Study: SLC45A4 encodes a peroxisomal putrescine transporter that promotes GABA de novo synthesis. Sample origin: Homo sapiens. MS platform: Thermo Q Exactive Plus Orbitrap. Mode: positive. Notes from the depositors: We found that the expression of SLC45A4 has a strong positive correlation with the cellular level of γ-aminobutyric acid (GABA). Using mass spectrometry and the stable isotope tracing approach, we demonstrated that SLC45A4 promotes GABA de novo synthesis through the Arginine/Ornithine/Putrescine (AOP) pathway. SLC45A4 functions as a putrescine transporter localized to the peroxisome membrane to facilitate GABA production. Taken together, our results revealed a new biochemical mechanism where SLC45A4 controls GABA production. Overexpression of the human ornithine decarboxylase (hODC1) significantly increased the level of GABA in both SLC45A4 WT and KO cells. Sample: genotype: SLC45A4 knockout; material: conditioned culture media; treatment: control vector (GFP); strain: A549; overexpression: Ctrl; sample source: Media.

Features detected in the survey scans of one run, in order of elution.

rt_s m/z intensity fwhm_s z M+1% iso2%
1220 309.217 3.8e4 114 - - -
1224 183.161 3.8e4 65 - - -
1225 143.118 8.4e4 150 - - -
1231 158.154 1.8e5 155 - - -
1231 89.116 1.4e5 41 - - -
1232 102.067 1.7e5 58 - - -
1267 216.979 3.9e4 73 - - -
1270 173.129 4.0e4 44 - - -
1272 252.171 7.5e4 33 - - -
1272 93.022 3.9e4 24 - - -
1275 116.090 9.0e4 51 - - -
1283 119.126 4.9e4 35 - - -
1286 457.304 3.9e4 85 - - -
1287 721.507 4.4e4 47 1 48 -
1288 650.396 4.8e4 45 - - -
1291 255.120 1.2e5 31 - - -
1292 253.176 1.3e5 38 - - -
1292 368.254 4.0e4 95 - - -
1295 254.136 1.2e5 24 - - -
1295 117.114 2.1e5 22 - - -
1295 180.109 1.0e5 19 - - -
1296 155.087 4.8e4 21 - - -
1296 177.143 3.7e4 36 - - -
1296 153.090 1.5e5 23 - - -
1297 179.035 4.5e4 15 - - -
1297 227.187 1.1e5 32 - - -
1297 236.125 1.1e5 40 - - -
1301 554.906 4.2e4 2 - - -
1308 554.906 9.9e4 2 - - -
1308 571.932 4.9e4 5 - - -
1313 571.932 9.8e4 2 - - -
1313 537.879 8.8e4 2 - - -
